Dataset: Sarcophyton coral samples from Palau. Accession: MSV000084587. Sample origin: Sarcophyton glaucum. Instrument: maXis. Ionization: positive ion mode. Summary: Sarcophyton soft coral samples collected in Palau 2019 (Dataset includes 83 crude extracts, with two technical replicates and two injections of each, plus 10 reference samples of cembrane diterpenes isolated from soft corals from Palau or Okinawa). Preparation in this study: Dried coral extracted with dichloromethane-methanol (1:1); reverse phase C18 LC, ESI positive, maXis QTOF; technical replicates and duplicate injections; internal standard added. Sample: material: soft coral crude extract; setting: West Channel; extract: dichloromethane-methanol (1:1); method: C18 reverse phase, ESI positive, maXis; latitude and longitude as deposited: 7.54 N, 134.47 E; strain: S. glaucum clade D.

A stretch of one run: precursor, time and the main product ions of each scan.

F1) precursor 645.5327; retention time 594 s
520.5064 <100.0>
502.4951 <82.9>
264.2530 <59.0>
521.5096 <36.5>
280.2504 <34.4>
503.4984 <30.5>
317.1991 <27.5>
643.4354 <25.9>
500.4803 <24.3>
518.4909 <24.2>
643.4873 <22.2>
262.2381 <19.9>
339.1841 <19.4>
265.2567 <12.8>
642.4776 <12.1>
519.4903 <9.7>
281.2530 <8.9>
189.1070 <8.3>

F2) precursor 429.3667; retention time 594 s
165.0670 <100.0>
205.1019 <17.7>
191.0849 <15.1>
163.0874 <14.5>
429.3663 <14.2>
149.0720 <13.6>
177.0700 <10.5>
137.0684 <10.1>
427.2960 <10.1>
166.0714 <8.5>
219.1218 <8.2>
135.0519 <6.2>
229.1423 <4.9>
201.1058 <4.8>
187.0901 <4.6>
427.2554 <4.3>
204.0933 <4.2>
159.0909 <4.2>

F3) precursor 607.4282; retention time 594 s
607.4321 <100.0>
337.1662 <41.9>
309.2066 <21.2>
338.1718 <19.8>
605.4552 <19.2>
339.1844 <18.4>
604.4639 <16.8>
159.0901 <7.2>
355.1779 <7.0>
285.2086 <5.5>
351.1856 <5.2>
296.3250 <5.0>
107.0544 <4.8>
133.0723 <4.7>
135.0900 <4.6>
321.1744 <4.2>
199.1304 <4.0>
123.0501 <4.0>

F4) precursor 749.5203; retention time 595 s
749.5200 <100.0>
184.0516 <26.6>
497.3041 <17.8>
746.5904 <10.6>
493.2727 <8.2>
747.5835 <7.3>
498.3103 <4.1>
747.5218 <3.4>
361.2661 <3.2>
196.0745 <2.7>
383.3573 <2.7>
185.0534 <2.1>
313.2632 <1.9>
490.3493 <1.8>
494.2772 <1.8>
309.2328 <1.5>
397.3421 <1.5>
186.0582 <1.5>

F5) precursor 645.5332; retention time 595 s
502.4951 <100.0>
520.5046 <99.0>
264.2539 <79.4>
503.4982 <37.6>
521.5098 <34.5>
280.2488 <32.4>
500.4767 <23.3>
518.4886 <22.3>
262.2386 <15.7>
643.4603 <15.0>
265.2574 <14.1>
339.1819 <12.8>
281.2518 <12.1>
323.1857 <10.7>
642.4805 <10.1>
501.4863 <9.3>
522.5133 <8.5>
519.4917 <7.1>

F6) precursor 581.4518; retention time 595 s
325.2029 <100.0>
581.4514 <73.4>
579.4373 <37.8>
326.2064 <24.0>
323.1870 <19.6>
578.5820 <5.9>
307.1927 <5.9>
327.2143 <4.8>
578.6609 <4.4>

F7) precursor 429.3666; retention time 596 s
165.0670 <100.0>
427.2977 <24.1>
163.0897 <15.3>
429.3651 <12.4>
205.1034 <12.1>
427.2063 <11.9>
191.0863 <11.6>
137.0706 <11.2>
149.0710 <10.7>
177.0697 <10.4>
166.0701 <9.2>
164.0886 <7.3>
151.0503 <7.1>
220.1234 <6.9>
261.1710 <6.8>
193.0631 <5.9>
233.1381 <5.7>
179.0849 <5.6>

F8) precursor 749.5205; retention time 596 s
749.5199 <100.0>
497.3046 <14.8>
184.0523 <10.4>
493.2740 <7.9>
498.3094 <4.6>
746.5900 <3.3>
313.2632 <2.1>
747.5866 <2.1>
747.5280 <1.5>
494.2793 <1.3>
185.0561 <1.3>
196.0740 <1.2>
361.2632 <1.1>
475.3263 <0.9>
341.1994 <0.7>
314.2661 <0.7>
239.2221 <0.7>
495.2798 <0.7>

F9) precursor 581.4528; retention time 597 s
325.2028 <100.0>
581.4523 <62.2>
579.4384 <23.3>
326.2061 <20.0>
323.1860 <10.2>
327.2156 <6.0>
578.4224 <5.0>
307.1924 <4.1>

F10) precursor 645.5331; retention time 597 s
502.4953 <100.0>
520.5046 <85.0>
264.2540 <83.8>
339.1825 <50.4>
503.4995 <37.2>
521.5106 <34.9>
280.2500 <32.9>
643.4538 <28.6>
518.4920 <25.2>
500.4786 <18.5>
262.2380 <16.4>
265.2581 <16.1>
340.1862 <11.9>
519.4941 <10.7>
281.2529 <8.4>
317.2011 <7.9>
501.4849 <7.2>
642.4810 <6.4>

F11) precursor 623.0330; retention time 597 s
623.0318 <100.0>
540.0031 <83.0>
477.9832 <30.7>
558.0146 <21.5>
393.9621 <17.0>
475.9892 <14.5>
455.9819 <14.1>
415.9684 <10.5>
413.9698 <10.1>
541.0018 <10.0>
331.9415 <8.4>
457.9745 <6.4>
621.4412 <6.2>
351.9474 <5.7>
309.1984 <4.5>
620.4766 <4.3>
289.9304 <4.0>
373.9539 <3.9>

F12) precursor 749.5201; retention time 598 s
749.5202 <100.0>
497.3048 <16.8>
493.2734 <7.0>
498.3089 <4.7>
184.0516 <3.6>
313.2621 <2.5>
494.2751 <1.9>
499.3132 <1.1>
746.5947 <1.0>
239.2201 <0.9>

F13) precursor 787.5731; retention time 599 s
313.2622 <100.0>
309.2297 <24.2>
314.2655 <24.0>
547.4694 <12.6>
548.4758 <5.8>
310.2353 <5.0>
217.1759 <4.5>

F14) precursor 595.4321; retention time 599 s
595.4319 <100.0>
339.1826 <10.3>
593.4202 <3.6>
341.1964 <3.3>
340.1859 <2.6>
577.4209 <2.0>
337.1681 <1.4>
321.1707 <1.1>
578.4196 <1.0>
592.6661 <1.0>
335.2413 <1.0>
579.4279 <0.9>
297.1695 <0.9>
283.1537 <0.9>
343.2143 <0.9>
133.0743 <0.8>
299.1863 <0.7>
593.6798 <0.7>

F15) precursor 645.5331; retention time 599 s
520.5051 <100.0>
502.4961 <97.6>
264.2545 <88.6>
317.2004 <64.6>
643.4354 <62.8>
521.5102 <48.5>
503.4977 <40.7>
339.1812 <35.2>
280.2494 <33.0>
643.4817 <26.5>
500.4785 <22.0>
642.4767 <21.7>
518.4894 <19.4>
299.1878 <18.1>
318.2032 <15.0>
175.0905 <13.9>
262.2375 <13.5>
265.2579 <13.5>

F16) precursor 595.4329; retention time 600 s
595.4326 <100.0>
339.1830 <7.1>
577.4215 <2.2>
593.4202 <1.7>
340.1864 <1.3>
578.4230 <1.2>
283.1526 <1.2>
341.1956 <1.0>
161.0710 <0.9>
592.6732 <0.6>
321.1688 <0.5>

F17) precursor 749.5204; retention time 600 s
749.5206 <100.0>
184.0522 <25.5>
497.3046 <18.1>
493.2709 <6.0>
746.5931 <5.9>
747.5719 <4.7>
498.3098 <4.4>
383.3617 <3.3>
377.2238 <2.7>
313.2637 <2.5>
494.2797 <2.4>
361.2638 <2.3>
185.0559 <2.0>
203.1599 <1.9>
689.4888 <1.7>
378.2253 <1.6>
746.5040 <1.6>
175.1257 <1.6>

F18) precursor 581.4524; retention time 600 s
581.4525 <100.0>
579.4382 <27.4>
325.2037 <23.0>
323.1872 <16.0>
326.2060 <4.9>
578.5832 <4.5>
327.2219 <4.3>
324.1911 <4.2>
578.4287 <3.4>
579.3440 <3.4>
579.5957 <2.9>
235.1856 <2.8>
327.1864 <2.6>
203.0841 <2.4>
277.1261 <2.3>
193.0613 <2.2>
328.2194 <1.8>
149.1033 <1.8>

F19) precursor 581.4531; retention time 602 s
581.4517 <100.0>
579.4379 <23.0>
325.2034 <20.5>
323.1873 <13.7>
326.2052 <5.7>
324.1927 <2.6>
579.3098 <2.5>
578.5932 <2.5>
578.6597 <2.4>
579.5925 <2.0>
235.1878 <1.6>
81.0341 <1.4>
137.0300 <1.4>
135.0897 <1.3>
578.4210 <1.3>
159.0907 <1.2>
579.5178 <1.2>
578.4781 <1.1>

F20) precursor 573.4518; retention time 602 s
573.4475 <100.0>
571.4288 <63.8>
280.2523 <23.7>
105.0371 <15.1>
299.1873 <14.4>
121.0726 <13.8>
119.0567 <13.7>
215.1213 <13.6>
281.1731 <13.4>
175.0886 <12.9>
123.0882 <12.0>
571.5004 <11.3>
161.1080 <11.0>
171.0943 <11.0>
109.0708 <10.6>
147.0563 <10.5>
157.0753 <10.5>
133.0750 <10.1>

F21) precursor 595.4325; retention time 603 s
595.4325 <100.0>
339.1831 <5.6>
593.4188 <4.9>
337.1670 <2.6>
577.4232 <1.8>
340.1847 <1.4>
341.1981 <1.1>
592.6716 <0.9>
321.1711 <0.9>
578.4276 <0.8>
283.1541 <0.8>
579.4323 <0.7>
161.0719 <0.7>
592.4368 <0.6>
281.2529 <0.5>
171.0946 <0.5>

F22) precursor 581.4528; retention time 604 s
581.4515 <100.0>
579.4378 <32.9>
325.2036 <32.2>
323.1871 <18.1>
326.2065 <8.8>
327.2162 <7.7>
578.5892 <4.6>
578.4276 <4.0>
324.1923 <3.8>
579.3270 <3.2>
493.3975 <2.8>
282.2644 <2.6>
251.1096 <2.4>
159.0927 <2.4>
165.1048 <2.3>
223.0779 <2.2>
293.1278 <2.2>
161.1071 <2.1>

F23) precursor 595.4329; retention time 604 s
595.4319 <100.0>
593.4187 <9.6>
339.1832 <5.0>
337.1656 <3.2>
341.1991 <2.1>
577.4229 <1.9>
497.3567 <1.8>
593.6803 <1.3>
317.2009 <1.3>
551.4047 <1.3>
592.6778 <1.2>
338.1742 <1.2>
323.1935 <1.1>
498.3636 <1.0>
343.2169 <1.0>
181.0607 <1.0>
105.0396 <0.9>
579.4375 <0.9>

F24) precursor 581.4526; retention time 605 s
581.4525 <100.0>
579.4382 <53.2>
325.2045 <40.1>
326.2089 <12.0>
323.1894 <11.9>
327.2164 <9.6>
133.0723 <4.6>
579.5889 <4.5>
95.0548 <4.1>
578.6537 <4.0>
121.0722 <3.8>
181.0617 <3.7>
579.3431 <3.5>
579.3089 <3.5>
145.0761 <3.3>
324.1913 <3.3>
578.4373 <3.3>
123.0884 <3.2>

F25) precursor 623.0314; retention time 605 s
623.0318 <100.0>
540.0027 <81.9>
477.9845 <31.4>
558.0139 <23.6>
621.4499 <23.5>
475.9872 <16.9>
455.9836 <16.1>
393.9655 <15.2>
413.9688 <12.8>
541.0045 <11.0>
415.9673 <10.4>
620.4722 <8.9>
269.9229 <7.3>
331.9429 <7.0>
341.1981 <6.9>
457.9761 <6.5>
351.9454 <5.8>
289.9296 <5.0>

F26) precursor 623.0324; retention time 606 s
623.0333 <100.0>
540.0038 <77.7>
477.9832 <30.7>
558.0122 <25.3>
621.4560 <17.5>
393.9631 <16.2>
475.9891 <16.0>
455.9827 <16.0>
413.9680 <12.8>
620.4700 <12.3>
415.9654 <10.8>
541.0073 <8.3>
331.9441 <8.2>
367.1767 <7.5>
339.1841 <6.4>
478.9831 <6.0>
373.9514 <5.7>
351.9504 <5.6>

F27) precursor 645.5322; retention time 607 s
520.5066 <100.0>
502.4958 <87.4>
264.2528 <65.8>
643.4830 <37.1>
642.4771 <36.6>
280.2487 <34.5>
503.4977 <31.5>
521.5093 <29.1>
265.2576 <16.4>
518.4952 <14.8>
500.4745 <13.5>
385.2242 <10.1>
504.5045 <8.4>
281.2536 <8.1>
584.4650 <6.7>
627.5189 <6.6>
357.2235 <6.1>
386.2273 <6.1>

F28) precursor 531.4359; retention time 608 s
531.4356 <100.0>
529.4197 <12.7>
389.2935 <3.2>
528.4073 <1.7>
403.3146 <1.0>
123.0506 <0.9>
407.3124 <0.7>
529.3555 <0.6>
390.3013 <0.6>
276.2584 <0.5>

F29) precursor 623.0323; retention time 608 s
623.0310 <100.0>
540.0051 <86.3>
477.9846 <32.7>
558.0117 <28.5>
455.9831 <21.5>
393.9639 <18.6>
475.9889 <17.5>
415.9681 <13.0>
621.4535 <12.7>
331.9430 <10.6>
619.4703 <10.1>
620.4706 <9.5>
541.0048 <9.0>
413.9706 <8.3>
351.9531 <8.2>
457.9779 <6.3>
311.9361 <6.2>
367.1772 <5.3>

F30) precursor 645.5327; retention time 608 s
502.4937 <100.0>
520.5045 <92.2>
264.2528 <89.1>
643.4873 <66.6>
642.4827 <44.7>
521.5104 <37.3>
280.2497 <36.4>
503.4972 <25.9>
265.2534 <13.0>
500.4880 <11.9>
518.4816 <9.7>
386.2325 <9.0>
519.4926 <8.5>
522.5156 <7.8>
107.0548 <7.5>
256.2451 <7.2>
504.5112 <6.8>
281.2531 <6.7>

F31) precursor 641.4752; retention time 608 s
641.4750 <100.0>
639.4568 <44.9>
502.4932 <43.9>
520.5059 <33.1>
385.2250 <30.4>
581.4585 <22.0>
357.2349 <20.3>
264.2563 <16.3>
280.2505 <15.6>
355.1762 <15.5>
518.4895 <15.4>
638.4445 <13.4>
500.4738 <12.8>
579.4424 <11.9>
639.4036 <11.9>
386.2267 <10.9>
382.1972 <10.7>
262.2394 <10.0>

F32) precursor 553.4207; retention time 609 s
550.6262 <100.0>
551.6299 <54.6>
553.4222 <31.8>
296.3178 <8.1>
551.4086 <6.0>
297.1680 <5.0>
551.3104 <4.3>
293.1228 <4.2>
551.3586 <4.1>
298.3390 <4.1>
107.0544 <4.0>

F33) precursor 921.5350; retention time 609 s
625.2219 <100.0>
643.2311 <45.8>
627.2208 <40.6>
626.2262 <40.4>
644.2335 <20.7>
645.2313 <17.4>
921.5320 <13.9>
628.2224 <11.3>
903.5224 <10.6>
642.2260 <9.5>
904.5291 <7.6>
583.2096 <6.4>
905.5255 <5.3>
646.2314 <5.3>
593.1985 <4.5>

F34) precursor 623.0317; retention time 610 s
623.0313 <100.0>
540.0035 <77.7>
477.9838 <35.4>
369.1963 <24.2>
558.0183 <19.8>
621.4528 <19.0>
475.9933 <16.7>
620.4744 <16.2>
393.9649 <14.8>
413.9725 <14.1>
455.9811 <14.1>
541.0057 <12.9>
619.4692 <11.6>
415.9645 <11.4>
331.9413 <7.9>
291.9262 <6.4>
339.1827 <5.8>
351.9531 <5.8>

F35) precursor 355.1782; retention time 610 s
355.1775 <100.0>
209.0575 <9.3>
353.1891 <6.1>
107.0526 <6.0>
353.1507 <5.6>
295.1357 <5.5>
181.0612 <5.2>
163.0475 <4.9>
180.0915 <4.9>
265.0865 <4.9>
159.0898 <4.8>
123.0162 <4.8>
124.9912 <4.7>
179.0848 <4.7>
297.1599 <4.7>
145.0786 <4.6>
281.0844 <4.5>

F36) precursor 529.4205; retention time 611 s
529.4193 <100.0>
527.4040 <6.7>
511.4099 <2.0>
407.3100 <1.6>
147.0927 <1.0>
405.3345 <1.0>
512.4058 <0.8>
123.0135 <0.8>
283.2492 <0.8>
473.3200 <0.7>
377.2937 <0.7>
509.3907 <0.7>
417.3332 <0.7>
273.1665 <0.6>
179.0827 <0.6>
267.1063 <0.6>
249.0927 <0.6>
527.2138 <0.6>

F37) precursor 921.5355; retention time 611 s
625.2209 <100.0>
643.2316 <52.3>
626.2252 <41.0>
627.2190 <36.0>
644.2324 <25.6>
645.2332 <20.7>
921.5311 <15.0>
628.2239 <13.9>
903.5269 <11.5>
642.2250 <9.9>
593.1937 <7.3>
904.5232 <6.9>
905.5242 <6.3>
646.2306 <5.3>
583.2078 <5.2>
565.1998 <4.3>

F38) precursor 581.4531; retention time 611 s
325.2028 <100.0>
581.4534 <64.3>
579.4379 <35.6>
326.2056 <24.4>
307.1914 <6.8>
327.2141 <4.4>

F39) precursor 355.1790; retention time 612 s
355.1787 <100.0>
353.1663 <11.4>
223.0754 <9.8>
181.0625 <9.7>
147.0910 <6.6>
295.1362 <5.8>
85.0681 <5.3>
230.1195 <5.3>
105.0379 <5.1>
221.0903 <5.0>
265.1254 <4.6>
279.1412 <4.4>

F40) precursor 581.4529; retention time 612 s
325.2031 <100.0>
581.4527 <63.3>
579.4365 <35.8>
326.2061 <24.1>
307.1927 <6.3>
327.2131 <5.9>
323.1862 <4.8>

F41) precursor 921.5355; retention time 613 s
625.2218 <100.0>
643.2319 <62.5>
626.2234 <37.8>
627.2199 <35.1>
644.2337 <26.8>
645.2313 <18.7>
921.5352 <17.7>
628.2228 <12.2>
642.2253 <11.5>
903.5226 <8.1>
904.5236 <7.5>
593.1950 <7.1>
646.2349 <6.3>
583.2123 <5.5>
905.5258 <4.3>
565.1968 <4.1>

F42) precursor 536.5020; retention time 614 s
262.2382 <100.0>
263.2416 <22.2>
280.2500 <17.9>
250.2379 <6.7>

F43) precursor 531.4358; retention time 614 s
531.4354 <100.0>
529.4198 <61.0>
262.2379 <27.1>
280.2511 <10.2>
250.2372 <3.2>

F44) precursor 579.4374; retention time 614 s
579.4363 <100.0>
577.4218 <52.0>
323.1879 <15.2>
325.2027 <12.8>
327.2178 <11.7>
321.1724 <4.1>
324.1917 <4.0>
262.2368 <2.7>
576.4172 <2.4>
576.4612 <2.2>
275.1817 <2.2>

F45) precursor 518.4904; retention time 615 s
262.2381 <100.0>
280.2486 <22.4>
263.2426 <21.2>
250.2370 <11.1>

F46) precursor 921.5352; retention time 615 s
625.2203 <100.0>
643.2323 <71.1>
626.2239 <45.6>
644.2376 <34.4>
627.2198 <31.2>
921.5358 <22.7>
645.2325 <22.6>
628.2199 <12.6>
642.2242 <11.8>
904.5349 <9.5>
583.2085 <7.8>
646.2327 <7.5>
903.5226 <6.8>
905.5266 <6.3>
593.1913 <6.3>

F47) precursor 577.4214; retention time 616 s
577.4214 <100.0>
321.1718 <12.4>
323.1850 <5.8>
339.1832 <3.0>
575.4028 <2.7>
322.1730 <2.1>
575.4565 <2.0>
325.2028 <1.8>
574.4527 <1.7>
324.1909 <1.0>
327.2194 <0.9>

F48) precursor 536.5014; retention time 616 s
262.2374 <100.0>
263.2421 <22.5>
280.2503 <19.0>
250.2357 <10.3>
533.4514 <6.6>
281.2527 <4.5>

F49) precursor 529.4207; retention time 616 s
529.4188 <100.0>
527.3997 <6.2>
527.3070 <3.3>
237.0903 <2.9>
124.9937 <2.7>
527.2706 <2.3>
211.0747 <2.3>
121.0695 <2.1>
173.1106 <1.8>
181.0690 <1.8>
123.0109 <1.8>
195.0807 <1.7>
270.2314 <1.6>
99.0484 <1.5>
124.0144 <1.5>
250.1024 <1.5>
253.0904 <1.5>
295.1429 <1.5>

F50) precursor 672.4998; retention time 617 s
416.2541 <100.0>
672.5023 <64.5>
352.2523 <28.2>
417.2562 <25.9>
608.5016 <13.7>
669.4651 <11.2>
418.2543 <11.1>
353.2547 <9.7>
609.5079 <5.8>
669.5375 <5.7>
670.4980 <5.5>
670.4661 <4.7>
670.5530 <4.5>
669.5921 <4.1>

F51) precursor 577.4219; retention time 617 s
577.4216 <100.0>
321.1717 <10.4>
339.1833 <2.7>
322.1746 <2.6>
323.1846 <0.8>
575.4628 <0.5>

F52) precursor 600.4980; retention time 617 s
299.1880 <100.0>
281.1740 <77.3>
253.1796 <65.5>
499.3735 <56.8>
597.4492 <49.9>
161.1080 <41.3>
282.1821 <33.3>
145.0748 <32.3>
147.0916 <32.3>
225.1468 <31.9>
500.3775 <29.7>
343.2138 <27.4>
159.0940 <27.1>
173.1114 <26.4>
217.1041 <26.1>
197.1111 <22.3>
177.0679 <21.9>
598.4501 <21.7>

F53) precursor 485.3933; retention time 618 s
485.3927 <100.0>
483.2894 <14.9>
237.0933 <12.5>
123.0162 <11.5>
329.3448 <9.5>
177.0681 <8.5>
483.2481 <8.5>
197.0543 <7.8>
212.1821 <7.6>
482.4536 <6.7>
195.0759 <6.3>
345.1779 <6.3>
483.3808 <6.1>
293.1293 <5.9>
221.0960 <5.8>
179.0818 <5.7>
198.1163 <5.7>
311.1316 <5.7>

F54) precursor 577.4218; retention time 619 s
577.4219 <100.0>
321.1709 <12.1>
196.0745 <3.7>
322.1736 <2.9>
339.1846 <2.7>
575.4588 <2.2>
323.1856 <1.9>
575.4105 <1.4>
340.1867 <0.9>
325.2054 <0.7>
197.0787 <0.6>
574.4521 <0.5>
147.0912 <0.5>

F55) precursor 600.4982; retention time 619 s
597.4482 <100.0>
299.1887 <63.2>
598.4525 <51.3>
343.2142 <50.8>
281.1746 <50.4>
253.1795 <45.8>
499.3765 <39.1>
341.1992 <32.6>
531.4371 <30.1>
529.4220 <29.0>
145.0741 <28.9>
159.0926 <26.4>
217.1025 <25.2>
161.1088 <24.6>
173.1111 <20.5>
177.0676 <19.3>
225.1097 <18.8>
121.0708 <18.6>

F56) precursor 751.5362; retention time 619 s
751.5351 <100.0>
497.3060 <12.7>
495.2893 <6.5>
498.3090 <4.5>
361.2649 <3.9>
749.5416 <2.0>
496.2891 <1.7>
748.5348 <1.5>
313.2596 <1.5>
392.2842 <1.4>
362.2717 <1.1>
475.3204 <0.8>
355.1780 <0.8>
311.2451 <0.8>
499.3044 <0.8>
184.0500 <0.7>
384.3612 <0.7>
749.4034 <0.6>

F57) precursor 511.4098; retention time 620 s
511.4093 <100.0>
256.2475 <28.0>
282.2668 <16.9>
254.2323 <16.3>
283.2521 <12.3>
508.5759 <11.1>
509.5810 <10.2>
509.2652 <8.1>
223.0759 <7.4>
509.3828 <6.8>
271.2587 <6.4>
509.3125 <6.3>
181.0613 <5.7>
109.0714 <4.7>
509.2283 <4.7>
257.2511 <4.4>
123.0127 <4.3>
211.0742 <4.3>

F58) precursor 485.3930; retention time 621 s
485.3927 <100.0>
483.2410 <4.2>
123.0133 <4.2>
181.0615 <4.0>
295.1397 <3.3>
191.0460 <3.1>
483.2929 <2.9>
209.0627 <2.7>
292.1471 <2.7>
139.0470 <2.1>
226.2006 <2.1>
163.0478 <2.1>
235.1137 <2.0>
79.9861 <2.0>
351.1588 <2.0>
227.2057 <1.9>
403.1975 <1.9>
482.2528 <1.8>

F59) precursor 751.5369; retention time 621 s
751.5364 <100.0>
361.2640 <32.0>
497.3048 <15.5>
749.5344 <15.1>
392.2872 <9.9>
362.2712 <8.8>
203.1601 <7.7>
748.5786 <7.6>
184.0512 <6.4>
611.5413 <5.8>
341.2004 <5.4>
307.2886 <5.4>
495.2941 <5.3>
197.0601 <5.2>
133.0735 <4.9>
163.9850 <4.9>
165.0695 <4.8>
383.3610 <4.6>

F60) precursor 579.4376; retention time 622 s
579.4375 <100.0>
577.4214 <64.6>
325.2018 <26.5>
323.1877 <16.9>
321.1714 <10.2>
576.4661 <8.6>
576.4302 <6.1>
326.2088 <5.2>
322.1747 <4.2>
324.1948 <4.1>
196.0759 <2.8>
327.2176 <2.8>

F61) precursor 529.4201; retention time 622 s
529.4211 <100.0>
527.4095 <2.8>
527.3079 <2.4>
267.1072 <2.2>
123.0121 <2.1>
417.3214 <1.8>
501.4249 <1.7>
143.1702 <1.6>
119.0570 <1.5>
197.0590 <1.5>
251.1030 <1.5>
295.1448 <1.5>
341.1434 <1.5>
179.0829 <1.4>
283.1426 <1.4>
360.2541 <1.4>
526.2742 <1.4>
295.1733 <1.3>

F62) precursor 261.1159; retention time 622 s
261.1155 <100.0>
189.0749 <5.2>
246.1744 <5.1>

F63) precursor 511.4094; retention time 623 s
511.4088 <100.0>
283.2498 <24.5>
256.2484 <23.3>
509.5836 <21.9>
509.2574 <19.3>
508.5753 <18.2>
254.2301 <10.2>
123.0130 <9.5>
509.3017 <8.4>
284.2519 <7.9>
311.2848 <7.8>
282.2692 <7.5>
267.1075 <5.7>
181.0609 <5.5>
365.1879 <5.4>
279.1045 <5.3>
274.2574 <5.2>
279.1418 <5.2>

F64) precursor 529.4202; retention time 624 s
529.4194 <100.0>
527.3981 <3.4>
416.3177 <3.3>
212.1419 <1.8>
527.2877 <1.3>
114.0355 <1.3>
147.0522 <1.3>
121.0723 <1.2>
253.1206 <1.1>
158.9389 <1.1>
181.0156 <1.0>
376.2813 <1.0>
163.0505 <1.0>
235.1144 <1.0>
367.1645 <1.0>
123.0145 <0.9>
362.2305 <0.9>
179.0436 <0.9>

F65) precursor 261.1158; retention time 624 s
261.1146 <100.0>
119.0555 <6.8>
107.0571 <4.7>
93.0394 <4.4>

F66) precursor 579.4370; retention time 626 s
579.4368 <100.0>
577.4240 <37.6>
323.1866 <24.5>
577.4783 <13.4>
325.2033 <12.7>
576.4626 <6.8>
577.3185 <5.0>
324.1923 <4.1>
135.0906 <3.6>
535.4440 <3.6>
107.0541 <3.4>
327.1889 <3.4>
123.0888 <3.4>
321.1697 <3.2>
119.0546 <3.1>
147.0900 <2.7>
237.0908 <2.7>
251.1084 <2.7>

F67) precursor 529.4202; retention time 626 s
529.4202 <100.0>
276.2552 <3.0>
255.1086 <2.9>
527.4095 <2.3>
237.0938 <2.1>
527.2352 <1.9>
271.1491 <1.8>
527.2863 <1.7>
195.0769 <1.6>
527.3495 <1.6>
283.2494 <1.5>
283.0982 <1.5>
194.0700 <1.5>
511.3990 <1.4>
221.0983 <1.4>
339.1708 <1.4>
199.1200 <1.3>
526.3433 <1.3>

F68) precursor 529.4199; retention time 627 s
529.4197 <100.0>
276.2532 <1.7>
137.0288 <1.4>
527.4147 <1.3>
109.0712 <1.2>
217.1785 <1.0>
294.2658 <1.0>
195.0807 <1.0>
157.0773 <1.0>
283.2429 <0.9>
95.0539 <0.9>
441.2268 <0.9>
223.0713 <0.9>
123.0120 <0.9>
511.3971 <0.9>
377.2924 <0.8>
161.1159 <0.8>
209.0610 <0.8>

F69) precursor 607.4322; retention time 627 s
607.4332 <100.0>
351.1824 <30.1>
605.4312 <9.6>
605.5034 <6.9>
352.1880 <6.1>
323.1865 <5.8>
604.5025 <5.6>
341.1985 <4.5>
325.2039 <4.4>
353.1961 <4.2>
604.4169 <4.0>
355.2095 <3.4>
175.1249 <3.0>
605.3377 <2.9>
339.1807 <2.7>
354.2046 <2.5>
177.0720 <2.4>
592.5948 <2.4>

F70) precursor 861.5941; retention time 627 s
861.5948 <100.0>
583.2892 <56.0>
582.2836 <20.0>
584.2908 <13.0>
859.6139 <8.1>
567.2608 <4.2>
355.1778 <4.1>
585.3006 <3.8>
551.2568 <3.6>
858.6259 <3.3>
829.5731 <3.1>
361.2590 <3.1>
568.2659 <3.1>
859.6956 <2.8>
830.5738 <2.5>

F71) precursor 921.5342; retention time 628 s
643.2308 <100.0>
625.2208 <40.2>
644.2347 <40.2>
921.5342 <35.2>
645.2311 <34.7>
642.2249 <16.9>
626.2235 <14.3>
646.2333 <12.0>
627.2197 <11.3>
583.2095 <9.6>

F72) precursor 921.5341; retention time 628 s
643.2326 <100.0>
644.2341 <44.8>
625.2220 <41.8>
921.5338 <35.2>
645.2308 <34.2>
642.2266 <20.7>
626.2231 <18.0>
627.2184 <14.3>
646.2343 <11.1>
583.2100 <10.5>
628.2209 <5.4>

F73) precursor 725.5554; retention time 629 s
725.5564 <100.0>
469.3084 <35.2>
470.3133 <11.2>
551.3199 <3.4>
685.4414 <3.1>
663.4521 <2.5>
723.5568 <2.2>
607.3917 <2.1>
123.0872 <1.8>
495.2693 <1.6>
552.3301 <1.6>
722.5510 <1.5>
337.2615 <1.5>
722.5858 <1.4>

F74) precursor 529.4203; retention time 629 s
529.4254 <100.0>
429.3252 <37.4>
527.4048 <31.9>
283.2497 <11.6>
430.3366 <7.4>
142.0562 <7.1>
213.1454 <7.1>
197.0558 <6.5>
209.0600 <6.1>
109.0719 <5.8>
237.0934 <5.6>
217.1736 <5.4>
175.1228 <5.1>
329.1997 <5.0>
526.4675 <4.8>
187.1278 <4.6>
275.1889 <4.5>
153.0990 <4.5>
